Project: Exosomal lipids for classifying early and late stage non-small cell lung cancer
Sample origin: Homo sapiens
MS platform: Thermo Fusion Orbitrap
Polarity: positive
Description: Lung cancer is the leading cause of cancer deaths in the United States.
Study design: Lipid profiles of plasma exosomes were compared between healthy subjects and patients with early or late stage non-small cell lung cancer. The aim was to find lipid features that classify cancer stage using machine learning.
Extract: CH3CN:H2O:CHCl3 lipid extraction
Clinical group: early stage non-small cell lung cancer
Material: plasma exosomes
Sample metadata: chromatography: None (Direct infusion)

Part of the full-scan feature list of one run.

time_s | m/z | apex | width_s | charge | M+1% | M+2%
57 | 759.221 | 7.0e4 | 43 | - | - | -
63 | 420.885 | 1.2e5 | 65 | - | - | -
63 | 634.876 | 7.6e4 | 38 | - | - | -
63 | 301.211 | 7.2e4 | 70 | - | - | -
68 | 880.744 | 6.2e4 | 48 | - | - | -
74 | 673.590 | 5.1e4 | 27 | - | - | -
79 | 784.585 | 3.2e5 | 48 | - | - | -
79 | 516.302 | 7.5e4 | 48 | - | - | -
79 | 604.354 | 6.3e4 | 48 | - | - | -
84 | 624.847 | 8.6e4 | 48 | - | - | -
84 | 711.548 | 7.0e4 | 43 | - | - | -
90 | 476.307 | 3.3e5 | 75 | 1 | 23 | -
90 | 520.333 | 2.3e5 | 75 | 1 | 31 | -
90 | 560.328 | 7.7e4 | 48 | - | - | -
95 | 311.222 | 1.0e5 | 65 | - | - | -
95 | 300.326 | 8.5e4 | 65 | - | - | -
95 | 291.136 | 8.4e4 | 38 | - | - | -
95 | 307.227 | 7.6e4 | 48 | - | - | -
95 | 235.206 | 6.5e4 | 54 | - | - | -
95 | 472.275 | 6.0e4 | 48 | - | - | -
95 | 293.211 | 5.9e4 | 32 | - | - | -
95 | 227.164 | 5.8e4 | 43 | - | - | -
100 | 349.178 | 1.9e5 | 38 | - | - | -
100 | 309.242 | 1.2e5 | 38 | - | - | -
100 | 216.923 | 1.1e5 | 65 | - | - | -
100 | 433.284 | 8.8e4 | 65 | - | - | -
100 | 269.175 | 8.6e4 | 43 | - | - | -
100 | 681.637 | 7.5e4 | 59 | - | - | -
100 | 1215.170 | 7.4e4 | 43 | - | - | -
100 | 529.462 | 7.3e4 | 27 | - | - | -
100 | 227.128 | 7.2e4 | 38 | - | - | -
100 | 287.233 | 6.5e4 | 38 | - | - | -
100 | 780.551 | 6.2e4 | 54 | - | - | -
100 | 236.177 | 6.2e4 | 27 | - | - | -
106 | 193.122 | 2.6e6 | 43 | 1 | 11 | -
106 | 219.174 | 1.8e6 | 48 | 1 | 14 | -
106 | 221.154 | 1.6e6 | 43 | 1 | 13 | -
106 | 249.185 | 8.0e5 | 43 | 1 | 15 | -
106 | 244.263 | 6.9e5 | 81 | 1 | 15 | -
106 | 209.117 | 4.7e5 | 43 | - | - | -
106 | 277.216 | 4.3e5 | 38 | 1 | 19 | -
106 | 255.159 | 4.0e5 | 43 | - | - | -
106 | 316.321 | 3.9e5 | 81 | 1 | 20 | -
106 | 179.107 | 3.1e5 | 43 | - | - | -
106 | 692.480 | 2.8e5 | 48 | 1 | 57 | -
106 | 217.105 | 2.7e5 | 32 | - | - | -
106 | 331.224 | 2.7e5 | 43 | - | - | -
106 | 283.190 | 2.7e5 | 43 | - | - | -
106 | 272.295 | 2.4e5 | 75 | - | - | -
106 | 736.543 | 2.3e5 | 48 | 1 | 39 | -
106 | 537.151 | 2.2e5 | 81 | - | - | -
106 | 261.131 | 2.2e5 | 32 | - | - | -
106 | 239.128 | 2.1e5 | 43 | - | - | -
106 | 225.112 | 2.0e5 | 43 | - | - | -
106 | 269.138 | 2.0e5 | 32 | - | - | -
106 | 303.193 | 1.9e5 | 38 | - | - | -
106 | 223.133 | 1.9e5 | 43 | - | - | -
106 | 299.185 | 1.9e5 | 38 | - | - | -
106 | 302.269 | 1.8e5 | 38 | - | - | -
106 | 191.107 | 1.8e5 | 48 | - | - | -
106 | 251.164 | 1.7e5 | 48 | - | - | -
106 | 207.174 | 1.7e5 | 48 | - | - | -
106 | 271.154 | 1.6e5 | 43 | - | - | -
106 | 333.204 | 1.5e5 | 48 | - | - | -
106 | 233.154 | 1.4e5 | 38 | - | - | -
106 | 237.149 | 1.4e5 | 43 | - | - | -
106 | 281.211 | 1.4e5 | 48 | - | - | -
106 | 241.143 | 1.3e5 | 43 | - | - | -
106 | 279.195 | 1.3e5 | 38 | - | - | -
106 | 267.159 | 1.2e5 | 43 | - | - | -
106 | 253.180 | 1.2e5 | 48 | - | - | -
106 | 267.195 | 1.1e5 | 48 | - | - | -
106 | 313.201 | 1.1e5 | 54 | - | - | -
106 | 295.190 | 1.1e5 | 43 | - | - | -
106 | 279.232 | 1.1e5 | 38 | - | - | -
106 | 186.222 | 1.1e5 | 65 | - | - | -
106 | 253.143 | 1.1e5 | 32 | - | - | -
106 | 285.170 | 1.0e5 | 38 | - | - | -
106 | 281.175 | 9.8e4 | 43 | - | - | -
106 | 304.285 | 9.8e4 | 54 | - | - | -
106 | 197.117 | 9.6e4 | 27 | - | - | -
106 | 247.169 | 9.3e4 | 32 | - | - | -
106 | 275.162 | 9.1e4 | 38 | - | - | -
106 | 295.227 | 9.0e4 | 38 | - | - | -
106 | 309.206 | 8.9e4 | 59 | - | - | -
106 | 317.209 | 8.7e4 | 38 | - | - | -
106 | 205.159 | 8.7e4 | 38 | - | - | -
106 | 225.148 | 8.6e4 | 38 | - | - | -
106 | 214.253 | 8.5e4 | 43 | - | - | -
106 | 754.728 | 8.3e4 | 38 | - | - | -
106 | 207.138 | 8.2e4 | 38 | - | - | -
106 | 189.164 | 8.0e4 | 27 | - | - | -
106 | 724.451 | 8.0e4 | 27 | - | - | -
106 | 713.685 | 7.7e4 | 32 | - | - | -
106 | 200.126 | 7.6e4 | 27 | - | - | -
106 | 650.414 | 7.6e4 | 43 | - | - | -
106 | 203.143 | 7.5e4 | 32 | - | - | -
106 | 325.201 | 7.3e4 | 38 | - | - | -
106 | 257.138 | 7.2e4 | 38 | - | - | -
106 | 768.744 | 7.1e4 | 27 | - | - | -
106 | 740.740 | 7.1e4 | 27 | - | - | -
106 | 608.385 | 7.0e4 | 48 | - | - | -
106 | 327.217 | 6.9e4 | 32 | - | - | -
106 | 389.257 | 6.8e4 | 54 | - | - | -
106 | 289.177 | 6.6e4 | 38 | - | - | -
106 | 341.232 | 6.4e4 | 32 | - | - | -
106 | 360.362 | 6.2e4 | 43 | - | - | -
106 | 223.169 | 6.1e4 | 38 | - | - | -
111 | 195.102 | 1.0e6 | 59 | 1 | 10 | -
111 | 217.159 | 2.6e5 | 43 | - | - | -
111 | 265.180 | 2.1e5 | 48 | - | - | -
111 | 694.496 | 2.0e5 | 43 | 1 | 54 | -
111 | 161.096 | 1.4e5 | 54 | - | - | -
111 | 369.384 | 1.3e5 | 59 | - | - | -
111 | 297.170 | 8.8e4 | 32 | - | - | -
111 | 263.164 | 8.6e4 | 59 | - | - | -
111 | 193.159 | 8.2e4 | 38 | - | - | -
111 | 342.264 | 7.7e4 | 27 | - | - | -
111 | 352.898 | 7.3e4 | 65 | - | - | -
111 | 294.939 | 6.8e4 | 54 | - | - | -
133 | 202.077 | 2.9e3 | 41 | - | - | -
133 | 216.081 | 8.0e2 | 76 | - | - | -
133 | 219.080 | 5.3e2 | 70 | - | - | -
139 | 203.085 | 1.4e5 | 18 | - | - | -
139 | 206.105 | 4.6e2 | 70 | - | - | -
139 | 201.077 | 3.5e2 | 70 | - | - | -
145 | 202.078 | 5.9e5 | 23 | 1 | 0 | 2
145 | 200.062 | 1.7e3 | 29 | 1 | 23 | 29
145 | 203.087 | 7.3e2 | 65 | - | - | -
151 | 202.078 | 5.7e5 | 18 | 1 | 0 | 2
151 | 216.076 | 3.6e2 | 29 | - | - | -
157 | 214.065 | 1.1e3 | 76 | - | - | -
157 | 202.072 | 9.2e2 | 65 | - | - | -
157 | 199.054 | 3.2e2 | 53 | - | - | -
163 | 202.078 | 5.9e5 | 59 | 1 | 18 | 2
163 | 203.085 | 1.4e5 | 18 | - | - | -
163 | 204.093 | 7.8e3 | 70 | - | - | -
163 | 201.070 | 2.3e3 | 35 | - | - | -
163 | 205.092 | 2.1e3 | 76 | - | - | -
163 | 1586.458 | 9.6e2 | 41 | - | - | -
163 | 1214.608 | 6.1e2 | 41 | - | - | -
163 | 178.078 | 4.7e2 | 65 | - | - | -
168 | 202.081 | 9.7e2 | 53 | - | - | -
168 | 218.073 | 6.8e2 | 70 | - | - | -
174 | 203.085 | 1.4e5 | 53 | - | - | -
174 | 202.079 | 3.8e3 | 47 | - | - | -
174 | 200.062 | 1.5e3 | 41 | - | - | -
174 | 202.081 | 1.0e3 | 47 | - | - | -
174 | 1214.626 | 8.4e2 | 41 | - | - | -
174 | 201.065 | 4.3e2 | 70 | - | - | -
180 | 205.097 | 1.5e3 | 76 | - | - | -
180 | 959.705 | 4.0e2 | 41 | - | - | -
180 | 202.084 | 3.5e2 | 59 | - | - | -
180 | 193.101 | 3.0e2 | 65 | - | - | -
186 | 202.080 | 2.3e3 | 53 | - | - | -
186 | 200.062 | 1.5e3 | 23 | - | - | -
186 | 203.084 | 1.1e3 | 53 | - | - | -
186 | 201.644 | 3.4e2 | 70 | - | - | -
210 | 546.400 | 6.3e6 | 22 | 1 | 30 | 4
210 | 502.374 | 5.3e6 | 22 | 1 | 30 | -
210 | 384.217 | 2.8e6 | 17 | 1 | 23 | -
210 | 427.378 | 9.9e5 | 22 | 1 | 23 | -
210 | 682.547 | 9.5e5 | 22 | 1 | 32 | -
210 | 402.228 | 8.1e5 | 17 | - | - | -
210 | 638.520 | 8.0e5 | 22 | 1 | 33 | -
210 | 726.573 | 6.6e5 | 22 | 1 | 35 | -
210 | 436.309 | 5.5e5 | 22 | 2 | 51 | -
210 | 348.181 | 4.8e5 | 17 | - | - | -
210 | 414.296 | 4.2e5 | 22 | 2 | 45 | -
210 | 770.599 | 3.9e5 | 22 | - | - | -
210 | 480.335 | 3.7e5 | 22 | 2 | 49 | -
210 | 516.390 | 3.5e5 | 22 | - | - | -
210 | 716.333 | 3.2e5 | 17 | - | - | -
210 | 418.223 | 3.0e5 | 22 | - | - | -
210 | 624.330 | 2.5e5 | 22 | - | - | -
210 | 714.364 | 2.4e5 | 17 | - | - | -
215 | 590.426 | 6.1e6 | 22 | 1 | 32 | 4
215 | 634.453 | 5.6e6 | 22 | 1 | 34 | 5
215 | 678.479 | 4.7e6 | 22 | 1 | 37 | -
215 | 458.348 | 3.7e6 | 22 | 1 | 26 | -
215 | 722.505 | 3.5e6 | 22 | 1 | 37 | 5
215 | 766.531 | 2.2e6 | 22 | 1 | 39 | 6
215 | 353.136 | 2.0e6 | 22 | 1 | 17 | -
215 | 414.322 | 1.2e6 | 22 | 1 | 24 | -
215 | 419.316 | 1.2e6 | 22 | 1 | 26 | -
215 | 810.558 | 9.8e5 | 22 | 1 | 41 | -
215 | 399.251 | 8.2e5 | 22 | 1 | 23 | -
215 | 444.405 | 6.7e5 | 22 | 1 | 23 | -
215 | 732.374 | 5.4e5 | 22 | 1 | 50 | -
215 | 594.494 | 5.3e5 | 22 | 1 | 29 | -
215 | 449.360 | 5.3e5 | 22 | - | - | -
215 | 441.298 | 4.6e5 | 22 | 1 | 24 | -
215 | 604.442 | 4.0e5 | 22 | - | - | -
215 | 560.416 | 4.0e5 | 22 | - | - | -
215 | 854.584 | 3.8e5 | 22 | 1 | 43 | -
215 | 512.416 | 3.7e5 | 27 | 1 | 21 | -
215 | 391.284 | 3.7e5 | 33 | 1 | 25 | -
215 | 530.369 | 3.6e5 | 22 | - | - | -
215 | 468.390 | 3.6e5 | 38 | 1 | 23 | -
215 | 371.146 | 3.5e5 | 38 | - | - | -
215 | 574.395 | 3.3e5 | 22 | - | - | -
215 | 447.347 | 3.3e5 | 81 | 1 | 31 | -
215 | 648.468 | 3.2e5 | 22 | - | - | -
215 | 486.343 | 3.1e5 | 22 | - | - | -
215 | 618.421 | 3.1e5 | 22 | 1 | 36 | -
215 | 528.499 | 3.0e5 | 22 | 1 | 25 | -
215 | 635.412 | 3.0e5 | 22 | - | - | -
215 | 679.438 | 2.9e5 | 22 | - | - | -
215 | 591.385 | 2.8e5 | 22 | - | - | -
215 | 662.448 | 2.7e5 | 22 | - | - | -
215 | 556.442 | 2.7e5 | 22 | - | - | -
215 | 547.359 | 2.6e5 | 22 | - | - | -
215 | 692.495 | 2.6e5 | 22 | 1 | 43 | -
215 | 550.468 | 2.5e5 | 22 | - | - | -
215 | 472.363 | 2.5e5 | 22 | - | - | -
215 | 665.272 | 2.3e5 | 27 | - | - | -
215 | 723.464 | 2.3e5 | 22 | - | - | -
215 | 604.406 | 2.3e5 | 22 | - | - | -
215 | 413.266 | 2.2e5 | 22 | - | - | -
215 | 370.295 | 2.0e5 | 22 | - | - | -
215 | 441.321 | 2.0e5 | 22 | - | - | -
215 | 736.521 | 2.0e5 | 22 | - | - | -
215 | 485.205 | 2.0e5 | 22 | - | - | -
215 | 767.490 | 2.0e5 | 22 | - | - | -
215 | 442.316 | 1.9e5 | 22 | - | - | -
215 | 814.625 | 1.9e5 | 22 | - | - | -
215 | 706.474 | 1.9e5 | 22 | - | - | -
215 | 397.295 | 1.8e5 | 22 | - | - | -
215 | 683.283 | 1.8e5 | 22 | - | - | -
215 | 503.333 | 1.8e5 | 22 | - | - | -
215 | 469.329 | 1.7e5 | 81 | 1 | 48 | -
215 | 514.483 | 1.7e5 | 27 | - | - | -
215 | 600.468 | 1.7e5 | 22 | - | - | -
215 | 533.454 | 1.7e5 | 22 | - | - | -
215 | 540.447 | 1.7e5 | 27 | - | - | -
215 | 898.610 | 1.6e5 | 27 | - | - | -
215 | 692.458 | 1.5e5 | 22 | - | - | -
215 | 750.500 | 1.5e5 | 22 | - | - | -
215 | 519.438 | 1.5e5 | 22 | - | - | -
215 | 648.432 | 1.5e5 | 22 | - | - | -
215 | 511.472 | 1.4e5 | 22 | - | - | -
215 | 560.379 | 1.4e5 | 27 | - | - | -
215 | 496.421 | 1.4e5 | 27 | - | - | -
215 | 516.353 | 1.4e5 | 22 | - | - | -
215 | 644.495 | 1.4e5 | 22 | - | - | -
215 | 476.264 | 1.4e5 | 22 | - | - | -
215 | 906.259 | 1.4e5 | 27 | - | - | -
215 | 472.327 | 1.3e5 | 22 | - | - | -
215 | 500.467 | 1.3e5 | 27 | - | - | -
215 | 780.547 | 1.3e5 | 27 | - | - | -
215 | 584.473 | 1.2e5 | 22 | - | - | -
215 | 433.331 | 1.2e5 | 33 | - | - | -
215 | 980.278 | 1.2e5 | 22 | - | - | -
215 | 369.110 | 1.2e5 | 27 | - | - | -
215 | 736.484 | 1.1e5 | 22 | - | - | -
215 | 464.358 | 1.1e5 | 22 | - | - | -
215 | 399.347 | 1.1e5 | 38 | - | - | -
215 | 389.113 | 1.1e5 | 27 | - | - | -
215 | 1054.297 | 1.1e5 | 27 | - | - | -
215 | 452.395 | 1.0e5 | 65 | - | - | -
215 | 794.526 | 1.0e5 | 22 | - | - | -
215 | 526.395 | 9.3e4 | 22 | - | - | -
215 | 1128.316 | 7.1e4 | 38 | - | - | -
215 | 482.405 | 6.5e4 | 124 | - | - | -
215 | 698.255 | 6.0e4 | 38 | - | - | -
220 | 300.202 | 1.1e6 | 75 | - | - | -
220 | 902.816 | 1.7e5 | 22 | - | - | -
220 | 812.614 | 1.5e5 | 22 | - | - | -
220 | 380.337 | 6.7e4 | 108 | - | - | -
226 | 548.828 | 5.5e4 | 32 | - | - | -
231 | 874.786 | 5.8e5 | 60 | - | - | -
231 | 648.462 | 4.0e5 | 280 | - | - | -
231 | 900.801 | 2.2e5 | 92 | - | - | -
231 | 812.616 | 1.9e5 | 199 | - | - | -
231 | 924.801 | 6.0e4 | 232 | - | - | -
231 | 373.098 | 6.0e4 | 307 | - | - | -
231 | 280.162 | 5.4e4 | 275 | - | - | -
237 | 490.869 | 6.5e4 | 113 | - | - | -
237 | 784.576 | 6.0e4 | 200 | - | - | -
247 | 647.459 | 9.6e5 | 269 | - | - | -
247 | 902.817 | 1.8e5 | 48 | - | - | -
247 | 685.415 | 1.6e5 | 199 | 1 | 43 | -
247 | 212.149 | 7.1e4 | 328 | - | - | -
247 | 538.539 | 6.4e4 | 75 | - | - | -
247 | 760.219 | 6.0e4 | 38 | - | - | -
253 | 437.186 | 8.0e4 | 156 | - | - | -
253 | 558.857 | 7.9e4 | 48 | - | - | -
253 | 760.822 | 7.8e4 | 135 | - | - | -
253 | 626.844 | 6.9e4 | 32 | - | - | -
258 | 649.466 | 1.1e5 | 205 | - | - | -
258 | 173.449 | 1.0e5 | 119 | - | - | -
258 | 780.551 | 8.1e4 | 328 | - | - | -
258 | 767.768 | 5.2e4 | 97 | - | - | -
269 | 226.180 | 5.3e4 | 102 | - | - | -
269 | 796.739 | 4.9e4 | 108 | - | - | -
274 | 786.601 | 6.9e5 | 75 | - | - | -
274 | 388.128 | 5.8e4 | 151 | - | - | -
274 | 207.174 | 4.8e4 | 48 | - | - | -
274 | 485.290 | 4.4e4 | 129 | - | - | -
274 | 806.508 | 4.3e4 | 22 | - | - | -
274 | 922.786 | 3.9e4 | 70 | - | - | -
280 | 807.573 | 6.3e4 | 172 | - | - | -
280 | 739.650 | 5.4e4 | 86 | - | - | -
280 | 726.712 | 4.8e4 | 54 | - | - | -
280 | 200.201 | 4.4e4 | 210 | - | - | -
285 | 904.832 | 5.9e4 | 27 | - | - | -
285 | 703.600 | 4.9e4 | 151 | - | - | -
290 | 874.786 | 6.3e5 | 70 | - | - | -
290 | 784.585 | 3.8e5 | 215 | - | - | -
290 | 902.817 | 2.0e5 | 81 | - | - | -
290 | 551.167 | 1.2e5 | 188 | - | - | -
290 | 358.368 | 7.3e4 | 361 | - | - | -
290 | 696.607 | 7.1e4 | 210 | - | - | -
290 | 871.758 | 6.9e4 | 269 | - | - | -
290 | 329.243 | 6.4e4 | 32 | - | - | -
290 | 684.650 | 6.2e4 | 199 | - | - | -
290 | 629.591 | 6.0e4 | 54 | - | - | -
290 | 241.235 | 5.9e4 | 92 | - | - | -
290 | 301.211 | 4.7e4 | 70 | - | - | -
290 | 582.618 | 4.3e4 | 65 | - | - | -
296 | 572.845 | 6.9e4 | 59 | - | - | -
296 | 611.767 | 4.2e4 | 32 | - | - | -
301 | 823.485 | 5.4e4 | 226 | - | - | -
301 | 194.147 | 4.7e4 | 113 | - | - | -
307 | 882.760 | 5.4e4 | 183 | - | - | -
307 | 567.161 | 4.7e4 | 108 | - | - | -
312 | 686.200 | 5.6e4 | 280 | - | - | -
317 | 300.202 | 1.6e6 | 151 | - | - | -
317 | 537.151 | 5.5e5 | 194 | 1 | 29 | -
317 | 411.431 | 1.5e5 | 188 | - | - | -
317 | 558.509 | 7.1e4 | 242 | - | - | -
317 | 196.126 | 6.7e4 | 178 | - | - | -
317 | 540.535 | 6.3e4 | 275 | - | - | -
317 | 274.274 | 6.2e4 | 102 | - | - | -
317 | 301.329 | 5.8e4 | 167 | - | - | -
317 | 342.212 | 5.0e4 | 81 | - | - | -
317 | 185.117 | 4.6e4 | 70 | - | - | -
317 | 820.739 | 4.4e4 | 54 | - | - | -
323 | 786.601 | 7.5e5 | 54 | - | - | -
323 | 641.149 | 5.3e4 | 75 | - | - | -
323 | 474.310 | 4.4e4 | 81 | - | - | -
323 | 760.219 | 4.4e4 | 38 | - | - | -
323 | 553.390 | 4.1e4 | 65 | - | - | -
328 | 451.320 | 7.0e4 | 226 | - | - | -
328 | 346.295 | 6.1e4 | 86 | - | - | -
328 | 664.430 | 5.4e4 | 97 | - | - | -
328 | 522.597 | 5.2e4 | 253 | - | - | -
328 | 905.757 | 4.8e4 | 172 | - | - | -
328 | 227.164 | 4.6e4 | 59 | - | - | -
328 | 717.616 | 4.3e4 | 86 | - | - | -
339 | 878.729 | 5.5e4 | 188 | - | - | -
339 | 744.692 | 5.4e4 | 199 | - | - | -
339 | 670.662 | 5.3e4 | 210 | - | - | -
339 | 203.107 | 5.2e4 | 199 | - | - | -
344 | 608.877 | 7.1e4 | 22 | - | - | -
344 | 704.578 | 6.9e4 | 226 | - | - | -
344 | 628.603 | 5.9e4 | 167 | - | - | -
344 | 562.362 | 5.8e4 | 59 | - | - | -
344 | 290.296 | 5.5e4 | 258 | - | - | -
344 | 684.665 | 5.4e4 | 97 | - | - | -
344 | 726.725 | 5.1e4 | 108 | - | - | -
344 | 225.149 | 4.9e4 | 48 | - | - | -
344 | 267.159 | 4.4e4 | 59 | - | - | -
350 | 786.601 | 6.5e5 | 22 | - | - | -
350 | 904.832 | 7.0e4 | 135 | - | - | -
350 | 787.669 | 6.3e4 | 221 | - | - | -
350 | 757.704 | 5.7e4 | 328 | - | - | -
350 | 711.548 | 5.4e4 | 210 | - | - | -
350 | 256.263 | 5.1e4 | 118 | - | - | -
355 | 874.786 | 7.7e5 | 97 | - | - | -
355 | 726.712 | 7.6e4 | 81 | - | - | -
355 | 674.672 | 6.3e4 | 205 | - | - | -
355 | 615.575 | 6.0e4 | 140 | - | - | -
355 | 903.741 | 4.7e4 | 135 | - | - | -
355 | 680.425 | 4.6e4 | 162 | - | - | -
355 | 438.379 | 4.4e4 | 32 | - | - | -
355 | 613.596 | 4.3e4 | 70 | - | - | -
360 | 695.499 | 5.3e4 | 232 | - | - | -
360 | 312.362 | 4.3e4 | 54 | - | - | -
360 | 593.376 | 4.2e4 | 102 | - | - | -
360 | 808.812 | 4.1e4 | 48 | - | - | -
366 | 1214.379 | 5.0e4 | 32 | - | - | -
371 | 670.650 | 6.3e4 | 366 | - | - | -
371 | 776.599 | 5.6e4 | 215 | - | - | -
371 | 409.312 | 5.5e4 | 135 | - | - | -
371 | 692.480 | 5.1e4 | 113 | - | - | -
371 | 617.548 | 4.8e4 | 86 | - | - | -
371 | 269.138 | 4.6e4 | 75 | - | - | -
371 | 553.390 | 4.5e4 | 54 | - | - | -
371 | 274.274 | 4.3e4 | 38 | - | - | -
371 | 738.550 | 4.2e4 | 124 | - | - | -
382 | 611.580 | 6.5e4 | 194 | - | - | -
382 | 780.780 | 6.1e4 | 188 | - | - | -
382 | 734.570 | 4.9e4 | 75 | - | - | -
382 | 328.321 | 4.7e4 | 32 | - | - | -
387 | 902.817 | 1.5e5 | 38 | - | - | -
387 | 226.180 | 5.1e4 | 32 | - | - | -
387 | 582.618 | 4.3e4 | 54 | - | - | -
393 | 611.184 | 5.6e4 | 275 | - | - | -
393 | 538.539 | 4.9e4 | 97 | - | - | -
